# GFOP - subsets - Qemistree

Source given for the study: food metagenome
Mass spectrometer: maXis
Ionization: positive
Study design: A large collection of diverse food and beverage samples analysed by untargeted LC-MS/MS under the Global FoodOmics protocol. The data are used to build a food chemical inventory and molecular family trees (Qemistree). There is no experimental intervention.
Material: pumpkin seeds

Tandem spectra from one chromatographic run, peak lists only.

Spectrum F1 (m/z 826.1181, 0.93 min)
mass/charge | Abund %
188.0717 | 26
203.0533 | 9
205.0981 | 12
622.0281 | 100
623.0297 | 16
644.0061 | 4

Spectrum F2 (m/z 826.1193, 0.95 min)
mass/charge | Abund %
188.0708 | 33
189.0700 | 4
203.0547 | 8
205.0990 | 15
206.1002 | 3
622.0292 | 100
623.0326 | 15
644.0045 | 3

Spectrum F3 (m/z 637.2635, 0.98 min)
mass/charge | Abund %
146.0603 | 6
188.0715 | 100
189.0737 | 16
205.0972 | 42
206.1008 | 4
622.0263 | 4

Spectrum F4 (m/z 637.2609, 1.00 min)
mass/charge | Abund %
146.0605 | 10
159.0913 | 4
188.0709 | 100
189.0764 | 11
205.0976 | 43
206.1042 | 5

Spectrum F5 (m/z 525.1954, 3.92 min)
mass/charge | Abund %
97.0298 | 8
107.0507 | 4
137.0621 | 3
231.0123 | 4
237.0290 | 4
272.0689 | 4
325.0588 | 4
365.1109 | 5
401.1422 | 12
523.2745 | 4
525.1950 | 100

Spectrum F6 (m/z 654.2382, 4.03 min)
mass/charge | Abund %
97.0299 | 38
129.0515 | 5
220.0271 | 8
220.0600 | 100
221.0630 | 15
238.0690 | 20
254.0637 | 8
269.1970 | 5
337.0999 | 8
400.1249 | 82
401.1279 | 16
402.1299 | 5
508.1839 | 12

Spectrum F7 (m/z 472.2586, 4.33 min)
mass/charge | Abund %
140.0693 | 5
177.1101 | 5
469.2469 | 19
469.7523 | 12
472.2576 | 100

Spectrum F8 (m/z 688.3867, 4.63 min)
mass/charge | Abund %
86.0979 | 18
225.1241 | 22
226.1361 | 6
243.1338 | 15
332.1623 | 5
365.1142 | 6
510.7831 | 17
527.1622 | 7
637.8730 | 7
638.3735 | 6
688.3877 | 100

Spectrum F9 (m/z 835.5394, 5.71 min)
mass/charge | Abund %
95.0863 | 2
109.1011 | 2
123.1171 | 2
239.2362 | 4
263.2385 | 4
313.2729 | 4
573.4879 | 7
574.4922 | 3
575.5033 | 100
576.5073 | 50
577.5161 | 11

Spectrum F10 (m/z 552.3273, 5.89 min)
mass/charge | Abund %
104.1094 | 12
124.9944 | 4
184.0727 | 100
185.0852 | 4
312.1169 | 4
464.2395 | 10
518.3205 | 7

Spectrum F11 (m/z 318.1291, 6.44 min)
mass/charge | Abund %
93.0714 | 8
109.1022 | 8
136.9302 | 78
154.9425 | 100
158.9981 | 6
172.9519 | 97
190.9630 | 87
192.9619 | 8
208.9746 | 13
210.9683 | 23
214.9626 | 10
222.9712 | 6
228.9797 | 47
232.9704 | 8
246.9867 | 28
255.0385 | 9
280.9696 | 11
298.9826 | 23

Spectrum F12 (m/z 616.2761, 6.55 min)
mass/charge | Abund %
95.0865 | 2
123.1164 | 2
155.0104 | 9
173.0210 | 3
176.9929 | 6
195.0040 | 3
203.0526 | 5
261.0344 | 3
263.2368 | 5
265.0084 | 13
283.0193 | 34
335.0720 | 4
337.2737 | 100
338.2780 | 21
339.2811 | 3
357.0533 | 5
377.2644 | 4
439.2217 | 25
440.2252 | 4
452.9889 | 3
455.1870 | 3
457.2304 | 13
458.2386 | 2
473.1972 | 21
474.2004 | 4
475.2019 | 2
540.0020 | 2
601.2762 | 3
609.1915 | 2

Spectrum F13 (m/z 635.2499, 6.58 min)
mass/charge | Abund %
337.2736 | 13
377.0878 | 3
455.1866 | 24
455.6890 | 7
456.1864 | 4
473.1978 | 100
474.2019 | 21
475.2032 | 5
635.2502 | 10

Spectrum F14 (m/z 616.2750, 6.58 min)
mass/charge | Abund %
81.0715 | 3
98.9851 | 3
109.1019 | 3
123.1143 | 2
137.1343 | 2
155.0116 | 7
173.0183 | 2
176.9918 | 7
195.0040 | 4
203.0551 | 6
263.2376 | 5
265.0092 | 16
283.0179 | 43
335.0723 | 5
337.2735 | 100
338.2751 | 21
339.2786 | 3
357.0587 | 6
377.2644 | 7
439.2226 | 25
440.2260 | 3
452.9857 | 3
455.9885 | 2
457.2299 | 13
458.2437 | 3
473.1979 | 13
474.2008 | 2
540.0058 | 4
558.0046 | 2
601.2762 | 4

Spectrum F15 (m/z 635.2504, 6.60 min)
mass/charge | Abund %
122.0598 | 3
152.0732 | 4
188.0929 | 11
228.9807 | 4
281.2411 | 3
299.2574 | 4
318.3043 | 4
337.2132 | 3
337.2722 | 32
339.2556 | 4
377.0847 | 3
417.1786 | 3
455.1866 | 19
455.6876 | 5
456.1832 | 3
473.1195 | 4
473.1976 | 100
474.2004 | 26
475.1953 | 3
538.2964 | 4
556.2967 | 7
622.3319 | 3

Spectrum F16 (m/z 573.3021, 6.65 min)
mass/charge | Abund %
95.0886 | 3
109.1014 | 2
121.1016 | 3
239.2413 | 3
257.2458 | 5
263.2360 | 2
275.2573 | 2
313.2733 | 100
314.2757 | 19
315.2782 | 4

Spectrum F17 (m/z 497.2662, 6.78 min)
mass/charge | Abund %
120.9680 | 4
154.9423 | 3
172.9526 | 3
184.0730 | 7
190.9607 | 3
195.0018 | 6
210.9706 | 3
228.9773 | 6
246.9891 | 3
319.1927 | 2
337.2064 | 15
337.2720 | 25
338.2115 | 2
338.2799 | 4
377.2688 | 5
417.1735 | 2
439.2215 | 7
455.1872 | 11
456.1894 | 3
457.2325 | 56
458.2371 | 8
473.1974 | 100
474.2010 | 25
475.2025 | 6
491.2084 | 2

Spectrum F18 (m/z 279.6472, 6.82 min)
mass/charge | Abund %
81.0722 | 5
86.0985 | 13
95.0873 | 5
104.1081 | 42
105.1112 | 3
112.9914 | 25
118.9217 | 10
125.0011 | 26
131.0022 | 25
136.9310 | 19
139.0324 | 11
148.0364 | 4
149.0126 | 23
154.9424 | 23
162.9466 | 13
163.0166 | 8
166.0627 | 4
167.0249 | 4
167.0436 | 4
172.9522 | 18
180.9576 | 23
181.0251 | 4
184.0734 | 100
185.0757 | 6
190.9621 | 16
192.9597 | 5
198.9679 | 30
199.9724 | 4
210.9682 | 7
216.9780 | 29
217.9852 | 5
228.9787 | 18
240.0972 | 5
244.0250 | 4
246.9881 | 5
258.0399 | 8

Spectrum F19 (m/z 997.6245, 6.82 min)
mass/charge | Abund %
104.1079 | 6
184.0736 | 12
502.3298 | 3
520.3399 | 100
521.3434 | 29
522.3458 | 5

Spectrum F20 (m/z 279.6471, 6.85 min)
mass/charge | Abund %
81.0708 | 5
86.0981 | 11
95.0854 | 3
104.1079 | 41
105.0707 | 3
112.9924 | 13
118.9210 | 5
125.0005 | 27
131.0020 | 25
133.0648 | 4
136.9316 | 20
139.0297 | 9
149.0123 | 17
154.9416 | 21
162.9472 | 8
163.0170 | 5
166.0620 | 3
167.0230 | 5
172.9535 | 14
180.9573 | 20
181.0268 | 3
181.9636 | 3
184.0738 | 100
185.0754 | 4
190.9624 | 13
192.9582 | 6
198.9688 | 29
210.9673 | 9
216.9779 | 29
217.9887 | 4
228.9789 | 13
240.0309 | 3
240.0976 | 5
244.0229 | 4
246.9882 | 5
258.0419 | 3

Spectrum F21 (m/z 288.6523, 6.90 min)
mass/charge | Abund %
104.1048 | 16
125.0012 | 47
154.9419 | 20
172.9554 | 20
181.0271 | 16
184.0726 | 100
190.9632 | 22
198.9693 | 12
214.9416 | 11
216.9782 | 16
228.9782 | 11
240.1012 | 20
256.0092 | 14

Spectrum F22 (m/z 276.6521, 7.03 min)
mass/charge | Abund %
81.0722 | 21
95.0895 | 23
104.1083 | 77
109.1010 | 24
112.9920 | 27
125.0021 | 17
131.0009 | 29
136.9283 | 29
139.0299 | 26
149.0145 | 40
154.9435 | 25
162.9464 | 16
163.0199 | 14
167.0854 | 39
172.9533 | 43
178.0753 | 20
179.0871 | 14
180.9557 | 27
184.0730 | 100
192.9585 | 11
194.0715 | 11
195.0766 | 20
198.9666 | 23
210.9696 | 17
216.9774 | 33
228.9782 | 15
240.0990 | 13
244.0262 | 15
246.9873 | 17
254.9978 | 11
273.0073 | 12

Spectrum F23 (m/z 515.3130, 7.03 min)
mass/charge | Abund %
86.0975 | 5
104.1076 | 38
105.1117 | 2
146.9820 | 17
184.0728 | 9
198.9678 | 3
216.9783 | 2
240.1006 | 2
313.2744 | 22
314.2781 | 3
415.2241 | 2
449.1984 | 2
459.2486 | 100
460.2528 | 14
478.2612 | 2
478.3297 | 10
479.3316 | 2
485.7761 | 4
486.2794 | 3
515.3128 | 6

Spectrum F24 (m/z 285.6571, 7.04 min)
mass/charge | Abund %
86.0957 | 7
104.1089 | 28
112.9916 | 16
118.9167 | 7
125.0012 | 25
131.0028 | 24
136.9300 | 19
139.0314 | 20
149.0148 | 14
154.9442 | 20
163.0142 | 9
167.0467 | 7
172.9504 | 21
180.9566 | 19
184.0347 | 6
184.0728 | 100
185.0812 | 6
190.9643 | 16
198.9692 | 30
210.9675 | 12
216.9752 | 22
228.9780 | 19
244.0200 | 7
246.9855 | 7
254.9918 | 12
258.0429 | 8

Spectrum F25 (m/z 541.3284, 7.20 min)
mass/charge | Abund %
86.0973 | 3
104.1078 | 37
146.9819 | 15
184.0732 | 4
339.2159 | 2
339.2900 | 17
340.2939 | 3
441.2415 | 3
475.2152 | 5
485.2640 | 100
486.2668 | 16
504.3431 | 10
505.3464 | 3
511.7908 | 3
541.3279 | 9

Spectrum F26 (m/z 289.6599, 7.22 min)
mass/charge | Abund %
86.0960 | 10
104.1072 | 29
112.9899 | 17
125.0003 | 14
139.0326 | 14
148.0337 | 10
149.0133 | 17
162.9483 | 14
167.0193 | 8
172.9523 | 12
180.9566 | 8
181.0243 | 13
184.0736 | 100
188.9239 | 16
192.9599 | 9
196.9278 | 20
198.9656 | 8
210.9662 | 8
214.9377 | 36
216.9746 | 12
228.9740 | 10
237.9923 | 10
240.1064 | 11
252.9595 | 12
256.0022 | 47
270.9655 | 11
274.0162 | 17

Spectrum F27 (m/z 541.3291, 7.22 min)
mass/charge | Abund %
86.0974 | 3
104.1078 | 35
146.9818 | 15
164.9911 | 2
184.0742 | 9
198.9710 | 2
339.2215 | 2
339.2891 | 16
340.2989 | 2
441.2352 | 2
475.2114 | 4
485.2647 | 100
486.2693 | 13
504.3464 | 8
512.2999 | 2
538.4092 | 2
539.3198 | 80
539.4232 | 2
541.3280 | 9

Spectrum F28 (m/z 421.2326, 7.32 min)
mass/charge | Abund %
120.9693 | 4
141.0876 | 4
146.9814 | 37
149.1329 | 3
155.0114 | 3
164.9926 | 4
203.0444 | 11
219.0181 | 3
221.0552 | 33
321.1439 | 61
322.1481 | 7
351.1895 | 4
369.1961 | 3
419.1824 | 16
421.2317 | 100

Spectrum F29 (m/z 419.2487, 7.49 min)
mass/charge | Abund %
98.9856 | 4
107.0882 | 2
137.0592 | 14
155.0101 | 9
263.2319 | 2
277.1793 | 4
279.1508 | 3
317.1066 | 3
317.1718 | 100
318.1764 | 18
319.1777 | 4
335.1847 | 9
336.1850 | 3

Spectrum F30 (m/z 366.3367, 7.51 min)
mass/charge | Abund %
81.0719 | 6
95.0864 | 7
109.1015 | 5
123.1179 | 3
307.2628 | 100
308.2669 | 19
309.2689 | 3
366.3372 | 16

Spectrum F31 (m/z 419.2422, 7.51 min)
mass/charge | Abund %
98.9871 | 9
111.0481 | 5
135.1161 | 8
137.0599 | 21
155.0128 | 22
203.1026 | 9
221.1149 | 6
239.1227 | 24
317.1341 | 10
317.1730 | 100
318.1752 | 31
335.1816 | 12
336.1852 | 6
419.2362 | 7

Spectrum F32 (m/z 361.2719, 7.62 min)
mass/charge | Abund %
101.0712 | 8
343.2614 | 16
344.2682 | 6
361.2711 | 100

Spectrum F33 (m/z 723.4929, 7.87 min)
mass/charge | Abund %
81.0686 | 3
95.0864 | 5
121.1036 | 5
123.1184 | 5
137.1338 | 5
148.9977 | 57
149.1326 | 4
167.0081 | 4
183.0390 | 9
184.0719 | 38
185.0742 | 9
245.2304 | 4
263.2365 | 15
264.2368 | 4
265.2527 | 8
308.2936 | 4
337.2742 | 13
339.2910 | 11
467.2549 | 8
575.5062 | 31
576.5132 | 13
577.5078 | 9
578.5087 | 4
587.5093 | 5
597.4879 | 48
598.4883 | 18
599.5045 | 34
600.5038 | 15
601.5191 | 100
602.5215 | 28
623.4980 | 10
624.5026 | 6
720.4749 | 7
721.4775 | 7
723.4938 | 67

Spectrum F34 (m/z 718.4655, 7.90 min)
mass/charge | Abund %
123.1172 | 2
149.0004 | 7
183.0404 | 2
184.0733 | 100
185.0763 | 3
282.2792 | 12
283.2798 | 3
306.2784 | 22
307.2823 | 4
308.2844 | 2
337.2749 | 4
467.2548 | 3
575.5016 | 32
576.5048 | 15
577.5045 | 3
597.4852 | 8
601.5200 | 7
602.5159 | 2
623.5050 | 2
718.4628 | 9

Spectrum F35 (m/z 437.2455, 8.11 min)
mass/charge | Abund %
83.0865 | 4
95.0859 | 9
98.9851 | 26
109.1026 | 4
123.1168 | 4
136.9326 | 4
154.9418 | 8
155.0108 | 57
172.9505 | 9
173.0219 | 12
190.9647 | 6
228.9799 | 5
238.9581 | 5
267.2670 | 7
298.9869 | 9
316.9977 | 7
337.2083 | 5
337.2732 | 14
339.2890 | 9
340.2759 | 4
341.3041 | 100
342.3101 | 10

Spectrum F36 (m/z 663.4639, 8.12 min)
mass/charge | Abund %
125.0026 | 4
184.0722 | 44
227.1273 | 4
337.2058 | 9
523.4724 | 4
575.5065 | 4
622.0289 | 5
661.3625 | 4
661.4214 | 6
663.4645 | 100

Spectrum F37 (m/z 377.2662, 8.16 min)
mass/charge | Abund %
67.0560 | 2
79.0551 | 1
81.0726 | 3
91.0519 | 2
95.0856 | 4
98.9776 | 1
107.0877 | 2
109.1023 | 3
119.0849 | 1
131.0015 | 10
134.9934 | 1
149.0121 | 16
167.0232 | 10
185.0357 | 2
197.1153 | 3
223.0486 | 1
264.2389 | 1
319.1978 | 7
320.1977 | 4
321.1747 | 1
337.2053 | 35
338.2089 | 18
339.2095 | 3
341.1917 | 3
355.2135 | 6
356.2191 | 3
377.2656 | 100

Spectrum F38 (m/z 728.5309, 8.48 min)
mass/charge | Abund %
95.0865 | 4
109.1012 | 3
121.1037 | 3
123.1188 | 3
135.1183 | 4
148.9976 | 5
183.0411 | 7
184.0737 | 61
185.0766 | 3
263.2366 | 8
265.2493 | 5
337.2746 | 9
339.2894 | 7
587.5052 | 4
599.4990 | 15
600.5082 | 5
601.5186 | 100
602.5236 | 38
603.5264 | 9
725.5004 | 6

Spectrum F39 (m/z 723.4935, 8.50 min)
mass/charge | Abund %
95.0866 | 8
97.1033 | 2
109.1027 | 5
121.1026 | 3
123.1169 | 5
135.1172 | 3
137.1332 | 3
148.9976 | 100
149.1323 | 4
150.0003 | 2
155.0099 | 2
163.1511 | 3
167.0066 | 8
183.0413 | 6
239.2390 | 2
247.2444 | 3
263.2365 | 10
265.2520 | 5
337.2709 | 8
339.2906 | 6
443.2518 | 4
461.2614 | 3
467.2525 | 8
549.4909 | 3
575.5037 | 35
576.5085 | 18
577.5125 | 10
597.4854 | 64
598.4887 | 28
599.5002 | 25
600.5080 | 9
601.5196 | 93
602.5204 | 18
615.4899 | 4
721.5020 | 5
723.4922 | 87

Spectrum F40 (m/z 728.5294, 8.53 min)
mass/charge | Abund %
83.0876 | 2
95.0863 | 3
109.1009 | 3
121.1002 | 3
123.1170 | 5
135.1164 | 3
148.9998 | 4
149.1307 | 4
183.0413 | 8
184.0733 | 60
185.0770 | 2
245.2247 | 2
263.2365 | 8
264.2435 | 2
265.2518 | 6
337.2748 | 9
338.2791 | 2
339.2892 | 6
587.5010 | 3
599.5005 | 13
600.5046 | 7
601.5181 | 100
602.5206 | 40
603.5231 | 9
725.4973 | 4
